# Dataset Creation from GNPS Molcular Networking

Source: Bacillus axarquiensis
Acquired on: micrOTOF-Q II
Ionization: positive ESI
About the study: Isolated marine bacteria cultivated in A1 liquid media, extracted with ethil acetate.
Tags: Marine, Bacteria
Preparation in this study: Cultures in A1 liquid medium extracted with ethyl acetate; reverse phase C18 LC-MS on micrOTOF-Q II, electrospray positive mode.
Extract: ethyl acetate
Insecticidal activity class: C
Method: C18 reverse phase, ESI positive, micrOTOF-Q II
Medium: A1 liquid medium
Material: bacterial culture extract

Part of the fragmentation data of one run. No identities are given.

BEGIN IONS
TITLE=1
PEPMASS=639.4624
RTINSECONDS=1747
270.709 22
307.254 64
330.213 24
331.222 999
332.227 225
333.240 29
341.294 22
355.262 40
357.153 28
372.263 33
380.330 52
381.325 29
605.536 30
636.562 92
637.146 60
637.430 505
END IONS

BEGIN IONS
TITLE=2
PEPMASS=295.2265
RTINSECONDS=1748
95.080 585
109.096 853
121.041 999
135.080 902
141.939 414
142.025 341
262.071 414
265.215 853
280.808 634
292.289 268
292.966 463
END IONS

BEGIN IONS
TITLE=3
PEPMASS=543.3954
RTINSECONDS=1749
117.094 572
133.084 642
273.240 276
285.270 255
286.273 237
291.235 233
305.249 999
306.249 240
309.189 454
311.189 457
327.201 235
329.307 617
357.146 231
397.233 257
527.386 608
528.394 339
540.537 454
541.539 531
END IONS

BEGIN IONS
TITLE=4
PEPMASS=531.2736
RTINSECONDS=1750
105.058 447
117.085 380
283.223 349
291.225 774
293.177 252
311.188 999
312.190 429
331.144 234
331.261 345
357.144 667
387.245 248
399.341 376
428.149 239
455.341 261
514.381 314
528.523 875
529.353 354
529.528 256
END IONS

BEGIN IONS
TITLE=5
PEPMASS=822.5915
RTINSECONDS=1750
107.085 165
166.811 145
261.236 247
305.104 156
310.300 145
317.246 128
326.293 148
357.188 128
379.271 156
423.303 707
426.309 133
442.112 125
460.341 142
488.352 128
579.341 190
613.421 193
806.565 281
822.595 999
END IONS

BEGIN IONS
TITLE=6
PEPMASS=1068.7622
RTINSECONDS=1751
117.092 47
133.088 63
266.125 37
307.259 62
357.146 70
358.144 88
371.267 47
399.153 42
405.117 35
423.307 91
538.600 56
693.309 37
699.451 55
709.537 38
1052.694 54
1053.715 47
1066.676 39
1068.765 999
END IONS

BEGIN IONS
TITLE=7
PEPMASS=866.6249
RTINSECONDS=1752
123.093 726
133.082 999
265.141 741
271.204 651
276.195 787
286.087 696
304.211 651
307.277 848
309.318 666
381.256 741
391.732 999
396.804 833
400.193 696
401.343 681
406.341 696
453.309 772
500.367 666
855.741 772
END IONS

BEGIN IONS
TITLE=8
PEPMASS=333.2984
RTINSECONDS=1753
105.016 183
109.010 226
111.114 441
130.039 430
259.204 483
286.186 279
310.759 204
330.147 140
331.214 999
END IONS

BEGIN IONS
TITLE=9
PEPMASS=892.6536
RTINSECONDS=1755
133.082 393
134.086 377
270.031 999
300.254 418
308.286 410
340.719 377
357.140 385
360.344 377
367.204 336
385.224 369
391.236 336
411.335 336
411.768 352
441.323 328
482.296 401
679.495 352
680.404 385
877.630 500
END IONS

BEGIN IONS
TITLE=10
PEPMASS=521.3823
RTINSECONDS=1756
89.057 130
133.086 355
270.073 685
285.287 97
288.088 999
289.085 221
300.091 155
309.191 106
327.202 88
329.306 106
330.146 120
344.079 157
353.214 170
371.227 90
374.123 89
397.251 94
404.131 135
441.280 97
END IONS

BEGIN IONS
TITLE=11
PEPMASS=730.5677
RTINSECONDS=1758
95.083 46
273.236 71
317.273 51
333.279 46
357.143 162
359.139 80
376.317 61
399.246 55
417.287 47
423.330 120
424.339 48
463.366 104
517.294 44
595.414 37
713.545 87
714.548 46
728.488 63
730.559 999
END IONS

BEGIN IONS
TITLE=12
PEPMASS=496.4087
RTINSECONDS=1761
113.016 112
130.041 999
283.185 157
287.263 266
288.260 140
309.212 71
324.360 74
335.210 76
357.143 76
358.154 145
443.376 74
451.347 107
461.309 103
479.389 153
480.392 96
494.566 344
494.691 124
496.404 96
END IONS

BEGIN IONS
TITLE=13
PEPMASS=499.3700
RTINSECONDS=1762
91.057 235
117.091 393
133.081 999
134.085 248
261.223 314
283.174 279
287.259 330
291.231 940
305.247 324
309.191 506
345.271 271
349.277 266
357.143 286
384.732 230
397.246 396
441.262 304
459.283 411
497.359 271
END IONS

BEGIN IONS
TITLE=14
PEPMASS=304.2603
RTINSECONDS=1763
93.067 999
103.051 894
105.075 490
107.034 473
107.086 316
120.035 351
144.048 666
184.109 403
197.065 351
260.196 508
274.153 438
274.240 666
275.211 420
287.229 473
END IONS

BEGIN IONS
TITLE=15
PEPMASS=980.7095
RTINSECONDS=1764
120.083 48
133.080 223
283.278 127
293.237 51
329.312 72
353.325 45
354.052 46
355.326 49
357.151 232
358.162 112
359.150 70
423.312 50
581.414 54
633.005 48
963.673 98
964.669 116
965.686 72
980.713 999
END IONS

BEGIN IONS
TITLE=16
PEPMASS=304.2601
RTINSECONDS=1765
100.023 622
105.053 565
106.064 304
107.065 898
109.095 999
110.029 550
116.023 709
120.075 681
131.085 521
256.203 362
258.134 434
264.135 811
286.996 651
END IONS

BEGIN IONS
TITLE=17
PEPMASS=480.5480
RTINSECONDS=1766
257.303 6
270.319 7
283.184 8
314.291 6
317.307 6
343.269 10
355.066 9
355.211 6
365.260 5
401.339 5
435.257 6
443.339 9
461.353 9
464.271 6
465.422 5
478.329 5
480.549 999
END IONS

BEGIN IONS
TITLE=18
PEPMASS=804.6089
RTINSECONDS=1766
307.265 68
354.215 72
357.152 102
384.273 84
403.358 61
459.272 80
547.324 94
591.354 349
592.356 433
593.367 146
612.332 61
649.435 65
713.319 65
787.598 69
788.583 112
789.582 90
793.397 67
804.616 999
END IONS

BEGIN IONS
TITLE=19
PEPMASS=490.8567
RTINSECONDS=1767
102.118 447
111.111 260
119.080 379
121.106 237
264.120 223
288.093 219
324.254 260
327.268 242
347.263 219
357.153 671
447.407 306
451.286 228
455.344 310
457.340 328
473.324 388
474.334 228
475.346 511
489.319 999
END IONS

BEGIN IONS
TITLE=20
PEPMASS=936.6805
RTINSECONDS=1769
89.053 500
95.041 702
101.124 648
129.079 513
135.090 513
278.078 648
307.266 580
311.165 513
314.182 500
357.162 526
362.153 702
463.419 513
530.374 526
608.416 594
643.843 675
691.294 742
920.645 945
921.654 999
END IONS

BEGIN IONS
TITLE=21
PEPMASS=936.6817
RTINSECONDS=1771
121.098 367
133.084 341
267.095 324
283.276 333
295.236 359
316.104 341
357.132 359
371.112 316
409.341 341
423.190 316
504.369 324
514.292 316
555.819 495
629.420 359
691.293 538
796.380 341
904.514 572
921.662 999
END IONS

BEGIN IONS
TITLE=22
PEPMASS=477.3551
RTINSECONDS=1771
108.084 305
131.064 367
133.088 999
305.206 237
309.180 339
316.239 278
327.207 296
329.311 509
333.203 231
353.217 472
361.264 228
415.266 349
425.375 231
441.312 327
442.340 355
459.287 481
475.291 351
477.355 333
END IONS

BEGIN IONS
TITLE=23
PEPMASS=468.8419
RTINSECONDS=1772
101.064 211
109.092 185
111.032 240
133.097 181
252.100 190
265.148 202
271.121 190
295.245 249
309.178 329
357.119 219
396.311 257
431.355 194
433.313 270
449.323 194
452.340 362
453.305 190
466.328 375
466.536 999
END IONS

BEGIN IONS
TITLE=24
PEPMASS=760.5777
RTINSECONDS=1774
133.090 48
309.188 34
313.209 80
357.143 36
425.294 28
441.266 30
457.308 30
459.248 32
529.355 32
547.330 490
548.343 124
549.328 42
569.372 23
601.435 27
743.549 89
745.553 53
758.515 42
760.578 999
END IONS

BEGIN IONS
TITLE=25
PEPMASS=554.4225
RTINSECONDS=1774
95.042 196
102.091 180
263.166 225
283.255 185
301.272 196
313.173 999
327.189 239
341.181 201
357.147 298
369.211 390
495.532 173
537.399 326
538.406 251
539.420 582
551.372 270
551.620 237
552.388 331
552.588 459
END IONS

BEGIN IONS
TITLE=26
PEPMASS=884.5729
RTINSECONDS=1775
130.031 614
270.119 566
291.213 481
295.156 891
310.128 481
380.304 505
398.343 541
411.247 505
423.307 650
468.301 530
476.371 541
495.330 638
562.326 518
645.345 999
646.366 734
817.562 505
821.443 518
869.576 505
END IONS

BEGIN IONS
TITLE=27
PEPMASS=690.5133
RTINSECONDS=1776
105.061 106
251.054 76
335.166 181
335.243 107
337.203 136
355.211 124
356.208 88
357.157 139
358.151 71
399.240 100
481.353 168
482.362 113
539.394 268
540.388 167
673.486 194
674.498 124
688.524 99
690.511 999
END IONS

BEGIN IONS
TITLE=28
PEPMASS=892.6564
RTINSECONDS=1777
191.800 355
270.028 876
279.759 449
307.303 268
330.370 326
390.922 355
442.300 333
443.366 282
487.321 348
495.363 311
504.391 622
511.582 253
520.184 253
531.341 449
781.496 304
851.862 253
876.634 456
877.628 999
END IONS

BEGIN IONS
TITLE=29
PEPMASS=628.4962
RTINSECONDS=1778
133.082 57
307.229 38
311.264 39
316.111 66
327.204 66
333.271 42
355.207 98
357.143 84
371.224 65
411.360 78
415.255 999
416.253 317
417.263 54
429.359 39
481.353 92
615.452 45
626.558 92
628.492 375
END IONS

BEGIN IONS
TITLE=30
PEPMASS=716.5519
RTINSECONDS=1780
133.083 61
309.199 16
311.279 14
316.113 41
327.273 15
353.220 19
397.245 15
415.255 35
459.279 16
503.306 604
504.313 148
505.307 51
577.512 43
578.520 16
699.517 72
700.527 39
701.585 13
716.550 999
END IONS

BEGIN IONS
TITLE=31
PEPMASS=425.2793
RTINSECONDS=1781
355.251 37
423.310 999
END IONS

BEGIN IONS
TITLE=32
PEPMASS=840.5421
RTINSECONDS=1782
109.069 585
131.045 549
279.689 743
291.315 549
295.130 743
313.745 695
314.728 768
351.198 999
366.260 536
403.134 573
423.306 597
424.291 719
441.155 536
501.360 573
515.370 549
680.592 561
776.451 573
824.532 646
END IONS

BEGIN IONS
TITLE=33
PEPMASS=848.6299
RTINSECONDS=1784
117.086 72
118.093 42
285.271 95
309.210 50
329.305 53
355.100 52
371.102 53
397.246 46
423.291 65
442.263 52
667.674 44
788.594 49
831.601 157
831.796 43
832.604 559
833.610 248
834.630 90
848.631 999
END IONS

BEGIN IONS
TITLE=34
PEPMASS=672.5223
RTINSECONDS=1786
133.087 63
251.053 28
265.161 21
283.263 134
284.272 27
358.146 20
371.226 34
391.217 21
415.255 55
441.256 26
459.281 999
460.284 229
461.275 44
655.503 81
656.494 44
672.527 944
END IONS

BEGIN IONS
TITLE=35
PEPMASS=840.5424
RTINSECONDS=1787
91.056 151
92.052 240
121.061 205
135.114 123
178.109 137
259.143 131
291.235 171
292.218 185
307.251 228
313.272 148
316.123 251
346.320 131
451.269 151
460.224 140
557.330 126
603.373 134
791.102 140
840.552 999
END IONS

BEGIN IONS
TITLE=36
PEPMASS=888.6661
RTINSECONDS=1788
97.059 753
273.695 868
288.080 688
311.316 835
328.741 704
356.082 868
365.735 786
370.212 688
393.241 770
395.297 704
410.791 720
419.168 753
419.289 737
476.827 688
501.349 737
559.339 639
873.670 655
875.576 999
END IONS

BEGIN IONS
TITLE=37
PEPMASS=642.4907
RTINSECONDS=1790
103.040 268
130.041 46
273.241 109
285.283 79
291.230 54
311.190 60
317.271 46
329.302 130
335.275 85
339.283 92
341.314 55
375.309 91
429.239 92
437.326 65
625.457 433
626.460 56
629.443 56
642.486 999
END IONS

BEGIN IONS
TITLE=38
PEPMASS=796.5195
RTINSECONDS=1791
109.102 38
117.069 56
121.063 45
133.083 56
163.074 63
164.080 32
251.049 53
291.236 44
292.069 32
292.228 27
317.244 31
336.255 28
357.142 49
391.205 205
392.208 65
409.325 68
779.430 27
796.513 999
END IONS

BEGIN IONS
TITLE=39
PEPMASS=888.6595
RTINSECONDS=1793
291.203 839
305.992 731
335.792 642
360.767 856
395.242 928
423.314 910
457.030 731
465.329 696
489.295 910
501.270 999
503.455 678
555.387 660
577.313 820
734.527 714
777.349 714
872.685 803
873.601 731
874.638 999
END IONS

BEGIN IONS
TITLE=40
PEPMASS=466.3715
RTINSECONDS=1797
93.070 999
103.038 646
123.102 529
126.097 756
270.050 520
278.168 529
282.207 445
301.285 655
313.274 462
357.235 428
361.348 470
397.121 646
407.345 688
411.367 697
413.335 445
431.332 655
449.352 479
464.303 437
END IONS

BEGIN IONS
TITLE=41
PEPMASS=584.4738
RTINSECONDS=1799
133.084 42
327.202 49
328.196 22
371.229 999
372.231 153
373.231 22
567.444 41
584.472 244
END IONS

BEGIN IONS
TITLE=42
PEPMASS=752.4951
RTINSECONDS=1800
91.052 56
119.051 14
121.068 11
131.075 14
133.085 17
163.081 36
291.230 50
318.195 10
328.819 10
335.253 10
353.208 11
426.363 10
609.327 17
735.459 20
735.738 12
744.027 10
750.532 21
752.495 999
END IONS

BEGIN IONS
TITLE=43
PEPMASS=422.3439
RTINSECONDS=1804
87.038 133
103.036 999
147.101 145
151.107 179
163.099 256
285.277 496
301.295 151
308.208 157
319.285 666
359.326 191
360.308 145
363.306 351
377.327 176
404.367 219
405.322 456
406.401 139
407.338 222
422.345 398
END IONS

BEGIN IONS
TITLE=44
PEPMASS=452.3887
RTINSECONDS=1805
111.124 103
117.087 84
123.089 73
125.126 66
184.023 63
301.269 999
359.319 161
360.316 81
373.299 70
377.327 120
390.266 78
401.313 62
435.057 67
435.373 524
436.341 62
436.886 75
437.394 65
438.332 70
END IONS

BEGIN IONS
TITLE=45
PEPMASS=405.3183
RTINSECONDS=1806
103.068 702
108.047 375
111.007 515
119.104 515
133.076 765
253.265 983
272.254 843
275.285 437
281.249 390
295.231 999
299.240 671
346.307 578
373.026 328
378.286 624
389.332 921
390.284 702
391.339 421
403.399 827
END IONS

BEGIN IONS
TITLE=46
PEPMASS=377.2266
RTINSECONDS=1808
100.077 188
114.091 65
121.092 56
151.093 54
156.139 999
157.142 119
171.128 62
267.253 86
299.211 110
299.333 63
314.051 63
317.149 73
335.150 53
342.265 65
343.296 75
357.331 57
361.312 63
363.315 56
END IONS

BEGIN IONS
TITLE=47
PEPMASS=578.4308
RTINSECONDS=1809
107.062 97
117.088 999
130.037 88
233.171 100
291.218 498
309.217 161
345.215 165
349.260 374
350.251 124
367.276 304
399.327 180
407.307 267
465.336 141
483.352 221
523.390 267
524.377 95
540.423 108
541.419 132
END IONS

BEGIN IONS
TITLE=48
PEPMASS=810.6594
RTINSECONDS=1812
107.050 265
145.124 351
283.260 410
289.230 999
294.234 259
307.261 519
307.729 275
412.158 281
423.309 373
424.319 324
429.319 275
505.398 448
506.400 367
554.401 340
577.466 448
578.451 265
793.608 330
794.633 826
END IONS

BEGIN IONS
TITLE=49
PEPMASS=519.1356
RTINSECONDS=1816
176.096 251
270.085 441
270.321 377
281.050 227
283.024 190
285.022 227
288.081 999
289.106 144
299.061 948
301.076 187
326.973 166
344.984 363
359.034 248
404.130 347
415.030 769
416.029 291
446.183 158
517.484 144
END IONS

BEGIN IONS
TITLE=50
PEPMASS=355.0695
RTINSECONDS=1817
113.138 92
250.716 277
267.055 296
268.318 148
269.275 92
274.781 268
285.005 472
286.012 241
291.972 74
303.018 130
314.281 389
317.266 398
321.293 130
331.997 157
339.330 342
353.267 268
355.070 999
END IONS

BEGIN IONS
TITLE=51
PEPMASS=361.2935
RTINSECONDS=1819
100.045 779
119.087 699
121.062 939
151.095 839
273.227 639
298.307 100
313.252 240
319.223 799
327.245 739
343.303 999
359.366 559
END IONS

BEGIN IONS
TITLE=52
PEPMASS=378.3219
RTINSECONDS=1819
87.040 999
87.885 52
107.064 137
129.070 140
142.167 112
257.234 140
275.255 681
294.265 69
299.246 74
315.109 83
319.278 295
323.236 80
341.306 212
361.036 135
361.297 103
366.394 80
376.325 106
378.320 103
END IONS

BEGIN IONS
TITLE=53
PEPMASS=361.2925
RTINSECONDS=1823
85.106 615
97.065 648
101.052 154
105.033 999
107.043 494
116.054 472
275.927 252
319.121 549
343.264 527
END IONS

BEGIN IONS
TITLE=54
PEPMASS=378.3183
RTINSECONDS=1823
87.036 744
100.084 314
103.072 481
107.075 357
109.040 306
112.109 314
119.059 270
123.116 343
195.095 321
275.259 270
281.109 299
290.206 328
332.230 306
337.333 255
361.286 999
362.302 547
363.315 955
376.304 576
END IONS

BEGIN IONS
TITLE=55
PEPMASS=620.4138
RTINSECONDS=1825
91.050 145
117.066 41
119.082 29
121.094 32
133.087 31
163.075 89
273.223 35
291.228 90
292.238 28
295.156 52
309.281 122
310.278 31
335.255 42
477.247 48
478.263 24
505.323 34
603.381 25
620.416 999
END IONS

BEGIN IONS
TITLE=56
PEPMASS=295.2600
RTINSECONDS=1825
94.882 87
95.001 168
95.083 999
96.087 267
109.096 478
123.084 161
127.101 168
141.091 453
256.268 62
286.344 186
END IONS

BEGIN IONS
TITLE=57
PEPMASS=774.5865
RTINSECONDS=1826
117.093 394
130.075 309
291.727 376
293.239 466
295.688 369
316.123 914
326.121 315
336.741 666
342.761 321
366.242 327
379.770 406
398.253 448
426.888 363
436.324 345
463.368 479
561.344 999
562.341 709
757.566 442
END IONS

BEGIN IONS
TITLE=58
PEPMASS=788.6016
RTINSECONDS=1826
105.067 74
117.091 94
289.234 170
291.228 147
309.176 82
338.086 79
347.268 87
367.257 76
405.317 111
439.160 82
499.307 76
523.480 79
525.389 174
583.414 104
771.606 166
772.578 121
775.563 112
788.611 999
END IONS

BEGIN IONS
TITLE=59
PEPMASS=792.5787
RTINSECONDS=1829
117.086 67
121.061 78
279.151 88
291.228 130
305.253 59
323.207 64
381.298 53
399.227 88
400.231 75
409.347 55
525.382 233
526.378 150
583.439 76
629.394 69
700.541 56
775.563 52
776.568 113
792.586 999
END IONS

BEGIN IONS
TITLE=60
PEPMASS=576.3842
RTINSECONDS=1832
91.056 202
117.083 104
121.073 179
163.076 332
291.229 270
292.231 101
295.149 203
309.274 243
315.184 165
335.261 104
349.257 158
355.079 424
407.292 135
425.289 148
433.216 145
434.224 98
574.417 133
576.383 999
END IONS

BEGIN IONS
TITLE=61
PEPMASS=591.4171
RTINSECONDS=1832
95.081 37
105.071 36
107.045 56
109.093 78
133.082 73
309.164 34
310.303 37
357.134 44
368.077 40
379.066 37
411.364 999
412.364 374
413.383 52
429.368 104
523.449 51
555.430 38
573.387 44
589.428 109
END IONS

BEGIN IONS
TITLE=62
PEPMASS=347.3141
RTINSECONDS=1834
95.082 506
97.095 481
98.090 594
103.073 556
106.062 885
109.026 999
120.088 430
131.038 708
263.067 531
277.217 582
288.260 708
304.217 468
313.256 417
315.219 834
326.213 784
328.239 645
331.153 417
333.180 443
END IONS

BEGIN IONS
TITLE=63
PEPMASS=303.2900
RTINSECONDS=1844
91.051 937
107.060 479
117.073 749
127.146 999
133.011 125
286.312 624
292.772 146
301.139 375
END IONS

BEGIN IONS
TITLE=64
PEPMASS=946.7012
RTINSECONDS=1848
111.072 165
265.227 169
302.142 162
307.257 242
317.188 198
331.258 176
341.350 169
363.197 584
396.134 162
406.784 169
409.320 165
418.242 474
474.310 999
475.335 599
563.443 180
563.537 176
864.538 184
930.671 169
END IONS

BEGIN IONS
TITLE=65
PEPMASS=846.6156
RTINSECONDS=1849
133.088 189
256.210 109
283.263 999
284.271 494
285.263 116
293.034 93
306.738 131
314.734 217
376.271 121
377.213 147
445.115 121
470.082 103
496.300 121
829.550 130
830.597 237
831.611 105
832.600 98
846.608 352
END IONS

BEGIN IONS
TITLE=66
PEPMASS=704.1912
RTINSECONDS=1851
281.053 184
285.015 199
297.085 152
299.063 683
300.064 235
311.182 228
355.066 758
356.064 317
359.030 182
371.099 999
372.100 346
373.092 232
429.086 524
430.089 307
437.325 182
445.126 120
495.368 139
687.496 153
END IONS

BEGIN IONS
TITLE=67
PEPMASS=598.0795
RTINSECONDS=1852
101.064 320
109.099 240
117.090 367
133.086 430
283.266 240
309.190 473
313.311 290
353.219 365
367.231 469
377.219 281
385.247 999
386.250 245
397.240 299
415.255 555
459.264 320
579.478 301
583.445 238
596.425 369
END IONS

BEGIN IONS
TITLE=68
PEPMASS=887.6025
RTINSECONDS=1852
101.057 458
121.094 412
302.092 578
307.115 412
307.276 431
320.207 394
350.764 687
365.319 412
366.292 486
405.355 431
418.151 999
420.342 504
467.353 431
500.393 586
559.357 486
602.477 440
603.297 504
822.549 403
END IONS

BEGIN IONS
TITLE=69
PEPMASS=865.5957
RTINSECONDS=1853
101.114 495
109.094 407
133.086 928
260.288 424
272.024 681
287.247 486
296.204 513
307.284 999
308.258 610
333.198 442
345.290 424
379.777 433
385.810 592
426.820 451
427.302 407
504.330 416
649.315 504
736.997 433
END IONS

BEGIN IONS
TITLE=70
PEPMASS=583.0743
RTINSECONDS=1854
117.087 244
133.083 999
283.258 244
309.192 730
313.308 938
314.315 236
327.197 334
357.327 690
371.230 598
415.242 199
441.267 224
471.320 193
547.352 193
548.602 350
567.440 307
580.610 238
581.343 397
581.470 203
END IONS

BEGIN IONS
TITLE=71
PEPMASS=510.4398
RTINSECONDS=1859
103.080 41
109.095 48
125.126 50
256.302 62
268.293 51
270.326 68
284.330 37
301.273 351
302.275 57
359.313 30
402.386 33
473.431 27
493.416 53
503.220 52
506.094 29
506.418 25
508.581 999
508.849 28
END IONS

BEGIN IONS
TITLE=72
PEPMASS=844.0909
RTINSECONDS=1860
110.103 375
134.088 462
284.182 999
285.017 425
289.243 400
306.744 537
378.220 400
399.240 500
405.188 387
413.307 475
429.269 362
496.417 362
591.296 512
591.987 425
660.555 437
776.653 599
829.624 362
836.565 637
END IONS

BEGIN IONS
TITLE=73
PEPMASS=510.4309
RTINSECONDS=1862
111.121 193
283.108 51
284.325 76
301.271 472
302.279 60
319.279 89
321.374 54
359.316 205
360.324 203
399.346 58
419.370 53
471.109 53
475.431 74
493.414 78
494.429 82
508.338 67
508.580 999
508.729 136
END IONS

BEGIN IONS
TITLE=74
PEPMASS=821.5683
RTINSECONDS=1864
90.055 508
91.050 441
115.070 632
117.088 649
125.136 491
133.088 474
265.163 599
269.275 866
287.187 466
317.696 466
320.759 533
354.201 583
358.340 591
371.220 583
382.291 466
569.469 549
813.093 524
813.556 999
END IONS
